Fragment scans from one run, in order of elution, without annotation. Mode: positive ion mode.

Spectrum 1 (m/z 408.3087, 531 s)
Ion m/z	intensity
94.029	675
98.986	409
104.111	474
107.090	415
109.101	428
120.082	448
125.001	999
136.070	428
143.000	383
150.093	370
164.108	487
182.076	396
184.073	798
185.077	441
187.990	402
195.090	435
196.102	363
231.155	389
248.164	383
265.268	402
266.171	396
267.180	396

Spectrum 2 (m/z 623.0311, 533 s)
Ion m/z	intensity
118.061	243
188.006	247
228.909	333
241.113	271
264.265	247
268.297	286
289.943	409
310.898	262
331.950	262
333.942	252
343.126	276
351.957	271
393.968	276
395.960	385
401.298	262
415.971	466
457.974	243
477.988	395
478.963	309
540.010	999
621.511	409
623.038	752

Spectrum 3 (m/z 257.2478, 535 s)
Ion m/z	intensity
93.064	31
130.064	45
133.057	51
146.061	293
147.069	278
161.051	64
175.063	999
176.069	30
186.056	169
187.058	33
188.071	213
201.080	32
202.086	66

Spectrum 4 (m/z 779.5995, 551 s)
Ion m/z	intensity
84.090	36
86.105	35
140.909	34
146.985	43
147.987	33
160.985	35
184.073	206
287.969	40
339.285	38
378.295	46
381.297	179
382.301	34
396.877	31
421.293	999
422.242	45
422.292	383
422.348	33
423.297	37
481.223	34
592.562	34
598.508	53
721.476	34

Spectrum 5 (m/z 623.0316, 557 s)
Ion m/z	intensity
109.103	253
143.998	289
184.091	262
188.006	262
201.108	267
208.005	298
232.999	271
252.956	294
268.998	303
298.041	258
321.313	262
333.952	280
354.943	294
360.295	335
402.274	258
426.300	258
453.247	348
456.011	384
478.000	353
540.005	999
620.456	325
623.033	791

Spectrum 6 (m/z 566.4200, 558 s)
Ion m/z	intensity
91.055	126
99.081	160
123.129	137
167.031	101
184.885	139
186.841	118
204.835	101
237.144	103
282.280	191
285.156	97
286.179	999
287.181	217
288.202	109
310.309	101
401.138	111
406.342	135
464.343	99
472.370	107
549.424	130
564.393	120
564.503	137
564.621	114

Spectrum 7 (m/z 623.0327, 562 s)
Ion m/z	intensity
148.118	350
151.145	258
206.965	285
237.227	359
277.210	267
288.986	299
304.205	267
308.105	267
353.958	253
361.398	276
415.969	479
446.716	248
455.986	474
466.758	281
476.189	253
477.992	801
530.218	253
540.011	819
558.026	460
565.552	248
621.429	377
623.040	999

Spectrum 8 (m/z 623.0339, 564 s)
Ion m/z	intensity
119.089	273
231.212	286
240.958	222
264.265	265
269.937	316
287.157	256
313.270	329
329.962	235
351.967	222
381.300	307
393.979	333
414.012	269
435.328	252
455.989	295
475.988	389
507.041	248
540.007	999
540.079	384
541.000	269
558.021	482
619.451	222
623.027	798

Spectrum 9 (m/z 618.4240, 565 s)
Ion m/z	intensity
87.046	984
117.095	892
168.101	784
203.135	830
211.135	845
242.293	922
260.166	876
264.278	999
265.287	968
279.179	830
279.276	937
286.181	907
313.268	815
395.820	876
423.284	799
434.954	799
475.983	937
494.859	784
540.021	815
577.169	861
616.469	892
618.431	937

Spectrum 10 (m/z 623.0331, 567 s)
Ion m/z	intensity
87.046	346
126.000	436
137.133	448
150.057	397
181.098	423
233.166	371
276.116	352
277.217	371
288.195	384
289.939	397
331.955	820
351.803	403
353.954	403
393.960	352
444.227	455
455.988	519
475.987	397
477.986	640
540.008	922
542.014	570
558.011	468
623.038	999

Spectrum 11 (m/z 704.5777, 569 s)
Ion m/z	intensity
85.066	70
108.084	90
117.089	65
123.116	74
133.087	83
145.023	57
157.127	71
184.074	999
184.893	65
185.077	174
227.198	70
255.123	65
284.811	62
310.232	82
365.198	61
367.183	60
487.331	67
525.254	62
561.564	60
562.511	58
563.505	144
701.549	79

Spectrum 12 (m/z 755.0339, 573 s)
Ion m/z	intensity
63.083	78
87.043	64
95.059	66
99.077	63
117.091	141
146.117	70
175.132	64
184.074	999
185.076	134
198.122	76
203.134	63
215.139	140
233.174	143
243.120	60
244.169	69
286.171	75
292.225	64
302.201	70
387.230	61
429.116	72
447.287	65
617.495	72

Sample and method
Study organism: Homo sapiens
Acquired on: maXis
Preparation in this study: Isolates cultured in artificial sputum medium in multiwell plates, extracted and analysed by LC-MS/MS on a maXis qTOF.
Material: culture
Medium: artificial sputum medium
Dataset: CF Strains ASM Media
